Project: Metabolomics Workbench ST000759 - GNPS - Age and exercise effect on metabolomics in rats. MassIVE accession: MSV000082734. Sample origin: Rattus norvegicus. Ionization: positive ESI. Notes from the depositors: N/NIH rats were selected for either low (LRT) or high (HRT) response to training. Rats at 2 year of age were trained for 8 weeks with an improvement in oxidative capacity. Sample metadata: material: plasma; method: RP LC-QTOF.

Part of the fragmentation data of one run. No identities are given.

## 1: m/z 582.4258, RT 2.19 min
184.0728 : 0.326; 506.3617 : 0.051; 522.7108 : 0.011; 524.3708 : 1.000; 582.4239 : 0.156

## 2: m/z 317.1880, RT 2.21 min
98.9784 : 0.060; 136.9848 : 0.040; 151.0498 : 0.084; 196.9157 : 0.072; 196.9818 : 0.044; 256.9622 : 0.182; 257.0475 : 0.027; 257.1301 : 0.018; 257.1584 : 0.009; 257.2399 : 0.027; 261.1779 : 0.009; 299.1871 : 0.049; 300.2616 : 0.040; 317.1876 : 1.000

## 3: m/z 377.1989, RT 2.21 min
98.9753 : 0.021; 149.0293 : 0.017; 256.9642 : 0.602; 258.9689 : 0.013; 274.9818 : 0.023; 295.1956 : 0.019; 317.0092 : 0.020; 317.0270 : 0.040; 317.0719 : 0.021; 317.1878 : 0.046; 319.1907 : 0.022; 335.1841 : 0.018; 359.2559 : 0.015; 377.1967 : 1.000

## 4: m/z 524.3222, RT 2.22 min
86.0976 : 0.036; 104.1076 : 0.071; 125.0002 : 0.062; 166.0627 : 0.016; 184.0732 : 1.000; 258.1102 : 0.016; 341.3059 : 0.034; 447.2894 : 0.013; 506.3627 : 0.266; 522.7053 : 0.022

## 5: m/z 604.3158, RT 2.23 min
104.1148 : 0.023; 146.9796 : 0.038; 161.0981 : 0.013; 185.0855 : 0.010; 214.2545 : 0.033; 341.2975 : 0.035; 484.1392 : 0.022; 487.2796 : 0.350; 544.1859 : 0.012; 546.3541 : 0.917; 604.3111 : 1.000

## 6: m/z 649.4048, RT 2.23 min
88.1129 : 0.022; 184.0740 : 0.009; 319.2026 : 0.018; 371.2688 : 0.010; 546.3710 : 0.031; 562.3960 : 0.035; 562.4221 : 0.023; 564.3491 : 0.018; 589.1353 : 0.016; 589.3900 : 0.086; 613.4057 : 0.016; 617.4779 : 0.008; 631.1647 : 0.031; 649.4084 : 1.000

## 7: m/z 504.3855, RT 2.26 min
59.0608 : 0.007; 120.9728 : 0.008; 164.0070 : 0.007; 199.1027 : 0.007; 341.3063 : 0.057; 381.2954 : 0.064; 405.2142 : 0.019; 441.3147 : 0.025; 445.2701 : 0.010; 459.3495 : 0.005; 461.2701 : 0.140; 469.3600 : 0.025; 504.3930 : 1.000

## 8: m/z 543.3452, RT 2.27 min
104.1077 : 0.059; 162.9472 : 0.016; 184.0764 : 0.007; 240.0983 : 0.011; 323.2224 : 0.008; 341.3091 : 0.027; 373.2006 : 0.009; 447.2207 : 0.010; 459.2145 : 0.031; 503.2450 : 0.018; 506.2963 : 0.029; 506.3613 : 0.103; 513.8109 : 0.062; 543.3456 : 1.000

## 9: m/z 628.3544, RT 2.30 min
104.1076 : 0.047; 133.0858 : 0.011; 146.9793 : 0.014; 262.0821 : 0.019; 341.3052 : 0.024; 415.2527 : 0.035; 465.2366 : 0.272; 487.2802 : 0.391; 525.2479 : 0.036; 527.3712 : 0.019; 546.3525 : 1.000; 568.3390 : 0.152; 611.4810 : 0.047; 628.3578 : 0.948

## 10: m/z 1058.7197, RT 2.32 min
524.3717 : 0.032; 538.3858 : 0.007; 546.3546 : 0.021; 797.0412 : 0.009; 1047.7395 : 0.124; 1058.7240 : 1.000

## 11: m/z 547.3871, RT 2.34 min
86.0977 : 0.012; 104.1081 : 0.095; 105.1111 : 0.025; 146.9820 : 0.047; 341.3067 : 0.019; 342.3099 : 0.073; 444.2590 : 0.015; 487.2811 : 0.166; 488.2844 : 1.000; 545.6164 : 0.017

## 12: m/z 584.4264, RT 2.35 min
104.1072 : 0.024; 184.0728 : 0.065; 185.0759 : 0.024; 186.0775 : 0.017; 371.2263 : 0.014; 507.3679 : 0.010; 508.3660 : 0.057; 525.3752 : 0.171; 526.3767 : 1.000; 554.3345 : 0.116; 567.4461 : 0.016

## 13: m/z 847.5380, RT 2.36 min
104.1067 : 0.084; 184.0724 : 0.035; 487.2807 : 0.217; 524.3695 : 0.060; 525.3790 : 0.044; 546.3543 : 1.000; 547.3552 : 0.101; 565.3248 : 0.035; 706.4522 : 0.059; 763.4597 : 0.093; 816.5176 : 0.196; 817.5251 : 0.047; 829.5246 : 0.030; 829.5398 : 0.025

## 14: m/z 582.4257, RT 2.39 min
104.1078 : 0.024; 184.0736 : 0.111; 506.3618 : 0.080; 524.3721 : 1.000; 582.4267 : 0.131

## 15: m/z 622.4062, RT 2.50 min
104.1067 : 0.022; 162.9470 : 0.007; 184.0727 : 0.222; 323.2250 : 0.005; 447.2162 : 0.020; 459.2188 : 0.021; 503.2456 : 0.013; 506.2936 : 0.043; 562.2093 : 0.006; 562.3194 : 0.072; 622.4078 : 1.000

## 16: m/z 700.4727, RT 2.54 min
184.0728 : 0.823; 640.1687 : 0.044; 640.3208 : 0.041; 659.2895 : 1.000

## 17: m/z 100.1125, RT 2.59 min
53.0416 : 0.020; 55.0577 : 1.000; 58.0330 : 0.013; 58.0717 : 0.027; 83.0879 : 0.834; 100.1140 : 0.986

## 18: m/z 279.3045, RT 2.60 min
54.9874 : 0.023; 88.1127 : 0.104; 98.9758 : 1.000; 121.0285 : 0.022; 149.0228 : 0.397; 157.0531 : 0.027; 158.9940 : 0.113; 159.0323 : 0.917; 177.0416 : 0.023; 201.0468 : 0.187; 205.0847 : 0.036; 219.0150 : 0.025; 219.0554 : 0.192; 219.0903 : 0.235

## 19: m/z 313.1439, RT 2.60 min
91.0557 : 0.818; 95.0837 : 0.054; 102.1329 : 0.044; 109.1033 : 0.045; 132.8857 : 0.053; 149.0226 : 1.000; 205.0853 : 0.401; 239.0689 : 0.109; 252.9719 : 0.039; 253.1965 : 0.039; 277.2980 : 0.072; 295.3005 : 0.290; 296.2073 : 0.095; 313.1466 : 0.571

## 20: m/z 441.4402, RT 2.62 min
88.1126 : 0.737; 100.1076 : 0.019; 102.1279 : 0.014; 260.9243 : 0.053; 321.2126 : 0.333; 354.2155 : 0.018; 380.9621 : 0.009; 381.2321 : 0.027; 381.2549 : 0.068; 383.3112 : 0.072; 424.2657 : 0.010; 441.4449 : 1.000

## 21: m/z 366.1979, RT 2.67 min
88.1126 : 0.437; 181.0549 : 0.021; 182.1299 : 0.023; 201.0483 : 0.087; 223.0811 : 0.025; 223.1070 : 0.061; 246.0977 : 0.026; 279.0932 : 1.000; 282.1819 : 0.021; 306.1740 : 0.038; 324.1898 : 0.041; 349.2904 : 0.078; 349.3188 : 0.024; 366.2004 : 0.445

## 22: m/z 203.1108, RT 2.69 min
83.0004 : 0.875; 83.0306 : 0.093; 101.0106 : 1.000; 101.9502 : 0.069; 102.1256 : 0.137; 125.0215 : 0.342; 143.0190 : 0.456; 143.0376 : 0.122; 143.0557 : 0.909; 143.0660 : 0.238; 161.0705 : 0.129; 161.0956 : 0.043; 185.1059 : 0.092; 203.1103 : 0.757

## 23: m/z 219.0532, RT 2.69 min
54.9881 : 0.060; 71.9530 : 0.013; 98.9760 : 1.000; 99.0112 : 0.018; 158.9967 : 0.123; 159.0324 : 0.387; 177.0386 : 0.019; 203.1396 : 0.015; 219.0520 : 0.031

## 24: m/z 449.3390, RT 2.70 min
59.0631 : 0.503; 88.1148 : 0.049; 102.1284 : 0.042; 207.0999 : 0.030; 389.2375 : 0.021; 449.3378 : 1.000

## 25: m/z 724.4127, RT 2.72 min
88.1131 : 0.206; 620.2659 : 0.045; 724.4156 : 1.000

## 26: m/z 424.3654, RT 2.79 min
88.1123 : 0.025; 89.0597 : 0.105; 102.1269 : 0.019; 133.0847 : 0.138; 151.0934 : 0.023; 177.1105 : 0.047; 177.1182 : 0.018; 239.1476 : 0.695; 325.2786 : 0.032; 389.2056 : 0.015; 407.3109 : 0.025; 407.3348 : 0.263; 407.3639 : 0.034; 424.3635 : 1.000

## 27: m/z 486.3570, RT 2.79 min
88.1137 : 0.316; 100.1145 : 0.020; 101.1161 : 0.012; 102.1277 : 0.012; 323.2280 : 0.015; 369.3488 : 0.008; 399.2442 : 0.073; 426.2299 : 0.025; 433.3755 : 0.026; 451.3523 : 0.026; 469.3274 : 0.027; 469.3702 : 0.027; 486.3619 : 1.000

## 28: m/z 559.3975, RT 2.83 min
59.0626 : 0.152; 373.2311 : 0.010; 374.1042 : 0.010; 374.2338 : 0.007; 439.1625 : 0.008; 515.1599 : 0.009; 524.3321 : 0.006; 541.4600 : 0.010; 559.3934 : 1.000

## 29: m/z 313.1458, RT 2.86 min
59.0611 : 0.020; 65.0417 : 0.025; 88.1166 : 0.034; 91.0547 : 0.682; 121.0275 : 0.043; 149.0240 : 1.000; 165.1289 : 0.023; 205.0844 : 0.237; 212.1364 : 0.056; 239.0719 : 0.065; 254.9324 : 0.018; 295.1830 : 0.035; 295.2982 : 0.025; 313.1464 : 0.549

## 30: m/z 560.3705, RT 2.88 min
59.0630 : 0.033; 100.1150 : 0.006; 104.1059 : 0.021; 146.9832 : 0.017; 355.3224 : 0.026; 477.0269 : 0.016; 501.2938 : 0.297; 543.3132 : 0.010; 543.4662 : 0.006; 560.3765 : 1.000
